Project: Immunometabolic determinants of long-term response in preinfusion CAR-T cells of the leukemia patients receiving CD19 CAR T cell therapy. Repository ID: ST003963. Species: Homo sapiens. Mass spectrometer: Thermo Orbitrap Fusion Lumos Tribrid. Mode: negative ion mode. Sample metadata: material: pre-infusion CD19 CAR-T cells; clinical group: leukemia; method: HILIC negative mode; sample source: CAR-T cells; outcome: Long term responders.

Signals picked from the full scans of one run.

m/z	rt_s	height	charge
222.884	5	3.5e4	-
338.964	5	3.1e4	-
183.041	5	2.9e4	-
98.025	5	2.1e5	-
113.994	5	1.0e5	-
280.997	5	6.0e4	-
258.958	5	5.4e4	-
141.056	5	5.0e4	-
278.987	5	3.6e4	-
184.938	6	2.4e5	-
129.031	6	1.5e5	-
110.000	6	1.2e5	-
118.030	6	6.3e4	-
143.108	6	5.7e4	-
173.004	6	5.5e4	-
121.944	6	5.2e4	-
163.004	6	4.0e4	-
199.022	6	3.9e4	-
199.036	6	3.7e4	-
317.890	6	3.7e4	-
115.949	6	3.5e4	-
155.035	6	3.3e4	-
130.051	6	3.0e4	-
109.030	6	3.0e4	-
140.986	6	3.0e4	-
202.061	6	2.9e5	-
149.024	6	1.0e5	-
257.947	6	9.2e4	-
202.475	6	9.1e4	-
202.037	6	7.8e4	-
97.066	6	4.0e4	-
95.025	7	2.9e5	-
103.015	7	2.6e5	-
99.009	7	2.3e5	-
122.033	7	1.3e5	-
124.004	7	1.3e5	-
96.009	7	1.1e5	-
166.051	7	6.3e4	-
198.955	7	5.0e4	-
144.030	7	4.0e4	-
74.025	7	3.9e4	-
71.014	7	3.8e4	-
83.014	7	3.6e4	-
156.005	7	3.6e4	-
92.928	7	3.4e4	-
149.905	7	3.2e4	-
271.228	7	3.0e4	-
167.071	7	3.0e4	-
115.015	7	9.4e4	-
156.001	7	6.5e4	-
264.940	7	5.6e4	-
94.030	7	3.4e4	-
135.045	8	1.9e5	-
287.979	8	1.1e5	-
116.925	8	9.3e4	-
201.685	8	1.1e5	-
234.976	8	8.9e4	-
334.938	8	6.7e4	-
202.049	8	6.7e4	-
208.934	8	5.6e4	-
233.924	9	1.5e5	-
158.947	9	1.3e5	-
292.946	9	1.1e5	-
234.921	9	9.5e4	-
316.982	9	6.1e4	-
156.030	9	5.7e4	-
135.951	9	5.4e4	-
198.991	9	3.4e4	-
243.899	9	3.3e4	-
197.994	9	3.3e4	-
127.015	10	1.9e5	-
123.009	10	6.9e4	-
123.020	10	6.8e4	-
113.036	10	6.7e4	-
112.981	10	5.8e4	-
116.972	10	5.1e4	-
178.984	10	4.6e4	-
105.038	10	4.3e4	-
162.042	10	3.7e4	-
139.040	10	3.6e4	-
276.931	10	3.0e4	-
180.042	10	3.0e4	-
116.931	10	1.2e5	-
126.905	10	7.9e4	-
97.030	10	5.8e4	-
120.020	10	4.7e4	-
125.024	10	4.5e4	-
258.921	10	4.1e4	-
220.147	10	3.1e4	-
117.056	11	1.3e5	-
131.071	11	6.1e4	-
288.018	11	3.7e4	-
111.020	11	2.6e5	-
120.057	11	8.4e4	-
173.082	11	4.9e4	-
142.051	11	3.8e4	-
101.007	11	3.1e4	-
179.038	12	2.8e5	-
263.950	12	2.3e5	-
113.024	12	1.5e5	-
